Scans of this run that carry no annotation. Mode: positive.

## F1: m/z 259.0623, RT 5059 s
111.034/5; 123.064/6; 131.140/10; 139.129/5; 140.141/17; 145.110/9; 149.133/16; 157.135/28; 158.967/5; 175.135/8; 176.198/11; 179.143/5; 180.118/5; 187.044/9; 189.227/14; 198.145/13; 199.158/22; 200.097/19; 202.104/17; 203.131/27; 211.903/20; 213.183/23; 215.120/5; 216.237/11; 217.205/30; 231.119/7; 241.152/100; 242.135/33

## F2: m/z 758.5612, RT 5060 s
183.964/100; 184.784/3; 281.034/11; 282.062/3; 364.266/2; 429.135/5; 502.357/3; 503.188/10; 504.054/2; 576.167/2; 617.685/4; 698.500/6; 699.577/20; 700.538/5; 740.627/9; 741.579/4

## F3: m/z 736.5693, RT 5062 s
184.072/100; 185.075/25; 186.076/11

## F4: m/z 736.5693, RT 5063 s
183.977/100; 184.981/27; 186.075/15; 439.514/9; 490.579/2; 496.511/2; 498.423/4; 519.507/8; 523.713/2; 534.944/2; 547.465/2; 551.539/3; 552.518/3; 595.691/3; 663.553/9; 676.479/4; 678.586/4; 702.691/2; 718.492/11; 719.424/8

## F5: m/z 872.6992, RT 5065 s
184.012/100; 185.073/3; 551.537/18; 573.571/5; 575.507/32; 577.612/8; 599.578/34; 601.661/4; 627.637/4; 687.656/2; 813.690/3; 837.777/6; 854.797/7; 855.784/72

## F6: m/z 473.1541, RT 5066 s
103.075/10; 116.967/18; 167.152/2; 195.035/100; 237.081/34; 325.157/3; 361.153/18; 417.216/26

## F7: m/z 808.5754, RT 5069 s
183.982/41; 184.923/3; 392.438/9; 417.319/3; 537.533/2; 549.525/3; 625.615/15; 626.624/7; 667.609/4; 683.734/7; 684.729/15; 735.670/2; 748.580/7; 749.532/100; 750.511/47; 751.490/3; 790.188/6; 790.940/7; 791.702/5

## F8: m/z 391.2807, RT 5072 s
71.052/15; 113.066/36; 148.962/100; 166.995/24; 261.078/23; 277.299/3; 279.076/98; 331.131/4; 373.311/13; 374.290/4

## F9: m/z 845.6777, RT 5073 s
183.952/100; 184.958/16; 524.588/3; 600.524/3; 660.688/4; 704.729/4; 785.632/4; 786.599/4; 827.707/12; 828.700/9

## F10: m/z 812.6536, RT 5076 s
183.999/100; 184.996/11; 618.035/3; 619.205/3; 627.654/7; 629.694/2; 671.497/13; 725.504/2; 728.570/8; 752.625/6; 753.552/33; 754.468/15; 769.631/4; 776.646/2; 793.913/3; 794.742/26; 795.788/7

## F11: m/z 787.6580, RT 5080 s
183.995/100; 184.974/6; 646.600/3; 647.607/2; 713.584/2; 727.653/2; 728.544/2; 729.562/4; 744.464/4; 745.446/4; 769.083/4; 769.825/16

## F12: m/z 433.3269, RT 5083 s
98.984/100; 149.022/24; 208.952/13; 210.949/17; 212.943/3

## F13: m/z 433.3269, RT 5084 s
85.101/38; 99.128/24; 127.051/69; 141.029/79; 148.929/22; 209.016/6; 210.910/14; 239.219/4; 261.199/5; 275.173/100; 287.188/4; 289.207/99; 293.213/32; 307.172/29; 318.915/7; 320.885/92; 321.868/11; 322.900/71; 323.937/5; 345.186/6; 373.224/11; 374.196/4; 375.184/10; 397.334/7; 398.286/4; 415.351/29; 416.398/15; 417.189/4

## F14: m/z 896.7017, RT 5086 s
183.979/44; 293.194/4; 311.239/5; 313.313/4; 549.506/12; 550.889/5; 551.539/100; 552.578/3; 573.686/3; 575.494/30; 577.581/9; 597.561/6; 599.478/17; 601.477/3; 622.922/3; 623.604/35; 625.654/3; 711.726/3; 713.614/4; 756.739/3; 811.695/13; 836.725/11; 837.608/25; 838.799/8; 861.835/7; 877.895/7; 878.792/6; 879.748/82

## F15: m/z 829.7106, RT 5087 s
183.968/100; 185.042/3; 688.750/6; 769.751/5; 770.470/14; 771.567/11; 811.755/30; 812.531/3

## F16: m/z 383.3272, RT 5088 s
95.110/8; 136.992/6; 149.003/6; 151.073/5; 163.126/12; 165.114/8; 171.077/5; 175.173/7; 193.206/5; 211.265/7; 223.164/6; 229.171/5; 239.090/8; 243.101/5; 247.233/53; 253.128/11; 269.133/6; 271.211/7; 309.181/13; 323.256/21; 324.160/7; 325.231/6; 327.089/29; 337.299/8; 347.165/18; 365.248/100; 366.289/16; 383.327/53

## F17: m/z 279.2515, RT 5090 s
95.085/3; 98.096/11; 110.096/9; 113.106/5; 124.111/84; 125.106/3; 127.122/5; 138.127/39; 139.122/31; 141.138/8; 149.022/9; 150.127/41; 153.138/27; 164.142/100; 165.137/10; 167.153/8; 178.158/7; 179.153/16; 190.157/7; 193.168/5; 196.180/5; 207.184/59; 219.183/3; 221.200/7; 222.195/59; 236.210/79; 262.226/22; 279.254/90

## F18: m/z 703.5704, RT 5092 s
184.030/100; 184.878/2; 339.296/4; 340.309/3; 364.268/15; 365.272/14; 562.603/2; 573.451/2; 643.608/3; 684.771/2; 685.632/22; 686.669/5

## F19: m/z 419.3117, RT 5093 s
85.121/12; 127.058/56; 141.185/3; 148.889/10; 167.065/2; 211.167/3; 217.182/2; 221.108/3; 247.191/2; 255.196/3; 261.171/4; 275.060/100; 275.965/2; 289.010/6; 293.191/24; 301.217/2; 345.227/3; 357.257/2; 359.270/6; 361.158/6; 363.210/5; 377.077/9; 401.258/27; 402.345/11

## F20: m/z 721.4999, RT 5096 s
184.076/100; 185.020/13; 247.245/5; 337.269/6; 385.352/6; 455.296/5; 469.313/6; 479.418/10; 483.296/6; 497.384/5; 509.476/10; 537.453/13; 547.543/5; 551.747/8; 575.443/7; 580.666/8; 591.443/10; 597.568/30; 607.234/5; 623.559/11; 645.450/8; 647.535/5; 661.495/12; 663.520/13; 675.908/5; 687.543/7; 703.610/56; 704.402/7

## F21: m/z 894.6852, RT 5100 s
183.990/11; 549.480/10; 575.432/4; 597.597/3; 623.581/3; 709.657/3; 711.693/21; 809.576/6; 810.610/3; 834.730/6; 835.599/100; 836.559/10; 876.845/5; 877.779/10

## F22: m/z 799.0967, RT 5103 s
184.066/77; 411.224/7; 524.573/8; 542.360/9; 543.376/8; 551.366/6; 552.600/6; 553.525/12; 571.510/7; 579.411/7; 593.428/6; 599.595/8; 655.646/7; 656.659/10; 657.609/56; 658.611/19; 675.656/11; 714.591/11; 737.858/7; 739.551/100; 740.549/39; 741.518/20; 755.554/69; 756.490/29; 763.675/10; 780.673/43; 781.691/54; 782.586/10

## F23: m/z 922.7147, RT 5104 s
293.237/2; 311.237/7; 313.382/4; 575.540/20; 576.560/8; 577.532/100; 578.385/2; 599.579/3; 601.583/13; 603.611/7; 623.603/15; 625.637/12; 649.542/27; 650.356/3; 651.523/4; 686.549/5; 739.767/3; 837.675/62; 863.723/6; 887.889/3; 904.724/5; 905.783/78

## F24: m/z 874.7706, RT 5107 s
184.082/13; 185.021/3; 549.657/3; 551.521/7; 552.478/3; 553.602/3; 573.536/3; 575.493/63; 576.702/4; 577.528/51; 578.457/4; 579.547/2; 600.680/3; 601.509/100; 602.272/5; 603.612/7; 629.679/2; 689.657/3; 728.574/3; 756.766/2; 815.725/5; 816.638/4; 839.782/9; 856.843/8; 857.756/64

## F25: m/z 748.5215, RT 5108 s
184.011/10; 364.206/100; 385.249/37; 388.313/3; 607.625/8; 705.573/6; 730.569/22; 731.570/3

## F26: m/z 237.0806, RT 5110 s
116.967/61; 117.971/27; 134.079/2; 134.978/3; 135.981/3; 167.793/2; 186.025/2; 195.035/46; 196.038/100

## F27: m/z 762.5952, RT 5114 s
184.027/100; 184.937/11; 186.056/5; 524.436/4; 607.345/4; 621.566/11; 663.476/43; 702.578/3; 703.386/3; 719.444/9; 720.430/2; 744.524/8; 745.733/3

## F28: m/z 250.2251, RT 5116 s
138.103/100; 140.082/25; 152.148/4; 153.100/24; 178.108/54; 179.079/35; 190.096/30; 192.162/7; 193.122/56; 193.966/2; 208.158/5; 222.156/2; 232.205/6; 233.120/14

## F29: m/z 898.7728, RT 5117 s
184.006/7; 287.226/3; 313.179/5; 551.508/20; 552.490/8; 553.651/3; 575.595/6; 577.622/29; 597.531/2; 599.511/20; 601.648/26; 603.636/4; 624.590/2; 625.510/35; 627.632/2; 813.679/3; 838.641/3; 840.865/2; 863.870/5; 880.738/8; 881.769/100

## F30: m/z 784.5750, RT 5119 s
183.996/82; 185.130/5; 427.063/2; 483.353/2; 511.427/2; 524.623/4; 579.630/4; 582.181/2; 590.341/3; 591.116/4; 599.530/2; 601.597/13; 602.540/4; 611.254/2; 629.829/4; 643.552/13; 644.536/3; 661.465/3; 700.447/2; 724.747/11; 725.533/100; 726.516/14; 748.296/2; 749.734/7; 766.480/18; 767.628/5

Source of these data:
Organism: Mus musculus
Method: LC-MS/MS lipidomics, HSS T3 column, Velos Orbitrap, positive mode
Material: lung
Strain: C57BL/6J
Project: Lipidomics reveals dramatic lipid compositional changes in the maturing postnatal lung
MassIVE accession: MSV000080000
